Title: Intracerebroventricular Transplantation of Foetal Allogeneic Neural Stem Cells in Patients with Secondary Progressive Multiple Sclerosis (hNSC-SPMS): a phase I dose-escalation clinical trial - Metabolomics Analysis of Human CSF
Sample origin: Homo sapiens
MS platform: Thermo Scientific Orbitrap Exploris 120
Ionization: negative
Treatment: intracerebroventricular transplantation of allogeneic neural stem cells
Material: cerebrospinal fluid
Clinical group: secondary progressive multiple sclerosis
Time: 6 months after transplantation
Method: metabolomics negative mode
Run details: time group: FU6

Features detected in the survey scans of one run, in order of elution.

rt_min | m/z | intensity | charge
1.82 | 236.0962 | 5.9e5 | -
1.82 | 227.1288 | 1.4e5 | -
1.82 | 234.0643 | 1.3e5 | -
1.82 | 197.0206 | 1.2e5 | -
1.82 | 269.1396 | 1.2e5 | -
1.82 | 239.1288 | 1.2e5 | -
1.83 | 225.0076 | 1.3e6 | -
1.83 | 241.0726 | 6.4e5 | 2
1.83 | 213.0227 | 4.3e5 | -
1.83 | 173.1183 | 3.8e5 | -
1.83 | 278.9949 | 3.6e5 | -
1.83 | 301.1657 | 3.3e5 | 1
1.83 | 148.0405 | 3.2e5 | -
1.83 | 245.1394 | 2.4e5 | -
1.83 | 226.0072 | 1.7e5 | -
1.83 | 193.0902 | 6.3e4 | -
1.83 | 253.1445 | 7.3e5 | 1
1.83 | 229.1445 | 5.4e5 | 1
1.83 | 497.1674 | 5.3e5 | -
1.83 | 249.0779 | 4.5e5 | -
1.83 | 149.0608 | 3.9e5 | -
1.83 | 115.0765 | 3.0e5 | -
1.83 | 153.1034 | 2.0e5 | -
1.83 | 359.1711 | 1.5e5 | -
1.83 | 519.1494 | 1.4e5 | -
1.83 | 289.1657 | 1.1e5 | -
1.83 | 192.0666 | 1.0e5 | -
1.83 | 299.1863 | 8.6e4 | -
1.83 | 193.0870 | 7.9e4 | -
1.83 | 281.1432 | 6.3e4 | -
1.83 | 431.2287 | 6.6e5 | 1
1.83 | 180.0561 | 2.4e5 | -
1.83 | 241.1445 | 2.3e5 | -
1.83 | 225.1132 | 1.6e5 | -
1.83 | 207.0511 | 1.5e5 | -
1.83 | 215.0330 | 1.2e5 | -
1.84 | 228.1605 | 1.1e6 | -
1.84 | 255.0878 | 5.8e5 | 2
1.84 | 162.0456 | 2.6e5 | -
1.84 | 185.0819 | 1.4e5 | -
1.84 | 303.1449 | 1.2e5 | -
1.84 | 207.1027 | 1.1e5 | -
1.84 | 197.1183 | 1.1e5 | -
1.84 | 219.0877 | 9.6e4 | -
1.84 | 143.0714 | 9.0e4 | -
1.84 | 257.1758 | 8.0e4 | -
1.84 | 206.0822 | 7.2e4 | -
1.84 | 315.1814 | 1.4e6 | 1
1.84 | 230.1398 | 3.7e5 | -
1.84 | 216.1241 | 2.3e5 | -
1.84 | 170.1187 | 1.9e5 | -
1.84 | 157.0691 | 1.6e5 | -
1.84 | 94.9806 | 1.1e5 | -
1.84 | 119.9470 | 7.7e4 | -
1.84 | 235.1008 | 6.8e4 | -
1.85 | 167.0201 | 7.1e5 | -
1.85 | 285.1343 | 7.1e5 | 1
1.85 | 197.0819 | 4.3e5 | -
1.85 | 93.0014 | 1.2e5 | -
1.85 | 307.0526 | 1.0e5 | -
1.85 | 145.0507 | 6.6e4 | -
1.85 | 122.0248 | 6.6e4 | -
1.85 | 243.1601 | 1.5e6 | 1
1.85 | 175.0796 | 2.4e5 | -
1.85 | 377.0216 | 1.7e5 | 1
1.85 | 363.0604 | 1.5e5 | -
1.85 | 321.0683 | 1.1e5 | -
1.85 | 237.0441 | 1.1e5 | -
1.85 | 525.2189 | 9.0e4 | -
1.85 | 163.0765 | 7.6e4 | -
1.85 | 265.1430 | 7.0e4 | -
1.86 | 225.1244 | 5.6e5 | -
1.86 | 249.1530 | 2.3e5 | -
1.86 | 211.0612 | 1.4e5 | -
1.86 | 211.1339 | 1.0e5 | -
1.86 | 209.0820 | 9.6e4 | -
1.86 | 289.1293 | 8.5e4 | -
1.86 | 288.0834 | 7.3e4 | -
1.86 | 273.0981 | 7.2e4 | -
1.86 | 317.1242 | 6.4e4 | -
1.86 | 286.0866 | 7.0e5 | -
1.86 | 300.0435 | 2.9e5 | 1
1.86 | 353.0316 | 2.4e5 | -
1.86 | 194.9058 | 2.1e5 | -
1.86 | 201.1133 | 1.9e5 | -
1.86 | 263.0597 | 1.0e5 | -
1.86 | 329.1094 | 9.8e4 | -
1.86 | 122.0247 | 9.3e4 | -
1.86 | 381.0476 | 7.1e4 | -
1.86 | 233.1033 | 6.9e4 | -
1.86 | 259.1187 | 6.4e4 | -
1.87 | 185.1183 | 9.4e5 | 1
1.87 | 175.0616 | 3.4e5 | -
1.87 | 114.9341 | 2.9e5 | -
1.87 | 267.1602 | 1.1e5 | -
1.87 | 129.9758 | 7.9e4 | -
1.87 | 303.1814 | 7.7e4 | -
1.87 | 223.1007 | 7.4e4 | -
1.87 | 177.0953 | 6.9e4 | -
1.87 | 271.1188 | 6.8e4 | -
1.87 | 325.1480 | 6.5e4 | -
1.87 | 507.1216 | 2.5e5 | 1
1.87 | 162.0197 | 2.0e5 | -
1.87 | 167.1190 | 1.5e5 | -
1.87 | 297.1343 | 1.3e5 | -
1.87 | 153.0558 | 1.2e5 | -
1.87 | 241.1080 | 1.1e5 | -
1.87 | 343.1397 | 9.6e4 | -
1.87 | 357.1554 | 8.8e4 | -
1.87 | 257.1032 | 8.0e4 | -
1.87 | 159.9392 | 7.3e4 | -
1.87 | 305.1606 | 7.1e4 | -
1.87 | 222.0666 | 6.3e4 | -
1.87 | 447.1343 | 1.4e6 | 1
1.87 | 302.0733 | 2.9e5 | -
1.87 | 160.9355 | 2.2e5 | -
1.87 | 102.9569 | 1.5e5 | -
1.87 | 113.0245 | 1.2e5 | -
1.87 | 367.0316 | 1.0e5 | -
1.87 | 375.0400 | 7.1e4 | -
1.88 | 181.0358 | 1.1e6 | -
1.88 | 287.0800 | 6.6e5 | -
1.88 | 339.0028 | 4.4e5 | 1
1.88 | 267.0725 | 2.6e5 | -
1.88 | 149.0096 | 2.0e5 | -
1.88 | 355.0286 | 1.2e5 | -
1.88 | 146.9660 | 1.1e5 | -
1.88 | 99.0452 | 6.9e4 | -
1.88 | 104.9539 | 6.4e4 | -
1.88 | 286.0827 | 7.9e5 | 1
1.88 | 221.0671 | 7.4e5 | 1
1.88 | 443.1415 | 5.1e5 | -
1.88 | 276.0538 | 4.4e5 | -
1.88 | 269.1395 | 2.0e5 | -
1.88 | 278.0507 | 1.8e5 | 1
1.88 | 279.0482 | 1.1e5 | -
1.88 | 445.1383 | 9.7e4 | -
1.88 | 327.1637 | 8.6e4 | -
1.88 | 283.1187 | 6.5e4 | -
1.88 | 125.9002 | 6.3e4 | -
1.89 | 321.1196 | 1.0e6 | 1
1.89 | 300.0982 | 6.2e5 | -
1.89 | 225.0076 | 5.8e5 | -
1.89 | 121.0295 | 5.8e5 | -
1.89 | 199.1340 | 2.8e5 | -
1.89 | 262.0980 | 2.6e5 | -
1.89 | 201.1496 | 2.5e5 | -
1.89 | 310.1636 | 2.0e5 | -
1.89 | 482.2614 | 1.6e5 | -
1.89 | 283.1551 | 1.3e5 | -
1.89 | 281.0882 | 1.1e5 | -
1.89 | 141.0921 | 9.2e4 | -
1.89 | 82.9542 | 8.8e4 | -
1.89 | 129.0921 | 5.5e5 | -
1.89 | 461.1161 | 4.6e5 | -
1.89 | 297.0751 | 4.0e5 | -
1.89 | 324.1793 | 1.0e5 | -
1.89 | 278.1529 | 9.4e4 | -
1.89 | 303.0392 | 9.2e4 | -
1.89 | 300.1348 | 8.1e4 | -
1.89 | 342.1014 | 8.0e4 | -
1.89 | 264.1581 | 6.5e4 | -
1.89 | 403.2337 | 6.4e4 | -
1.90 | 335.0212 | 8.8e4 | -
1.90 | 329.2334 | 6.5e4 | -
1.90 | 114.9341 | 2.9e5 | -
1.90 | 225.1496 | 2.9e5 | -
1.90 | 320.1901 | 1.9e5 | -
1.90 | 444.1416 | 1.1e5 | -
1.90 | 297.0653 | 9.8e4 | -
1.90 | 131.0350 | 8.2e4 | -
1.90 | 233.0461 | 7.8e4 | -
1.90 | 317.1608 | 7.8e4 | -
1.91 | 117.9287 | 6.5e5 | -
1.91 | 136.0166 | 2.4e5 | -
1.91 | 587.3072 | 1.2e5 | -
1.91 | 387.2025 | 7.9e4 | -
1.91 | 359.1710 | 6.8e4 | -
1.91 | 313.1657 | 6.4e4 | -
1.91 | 253.1445 | 3.9e5 | 1
1.91 | 218.0822 | 2.2e5 | -
1.91 | 209.1547 | 1.2e5 | -
1.91 | 301.1293 | 7.7e4 | -
1.92 | 112.9857 | 1.1e6 | -
1.92 | 182.9886 | 3.7e5 | -
1.92 | 135.0452 | 3.5e5 | -
1.92 | 514.6730 | 1.2e5 | -
1.92 | 315.1450 | 9.0e4 | -
1.92 | 283.1374 | 7.4e4 | -
1.92 | 226.0247 | 5.7e5 | -
1.92 | 288.0438 | 5.4e5 | -
1.92 | 290.1973 | 1.8e5 | -
1.92 | 302.0051 | 1.7e5 | -
1.92 | 280.0121 | 1.5e5 | -
1.92 | 267.1239 | 1.2e5 | -
1.92 | 255.1602 | 1.1e5 | -
1.92 | 354.0129 | 9.1e4 | -
1.92 | 341.1794 | 8.0e4 | -
1.92 | 146.0248 | 1.5e6 | 1
1.92 | 279.0126 | 9.5e5 | -
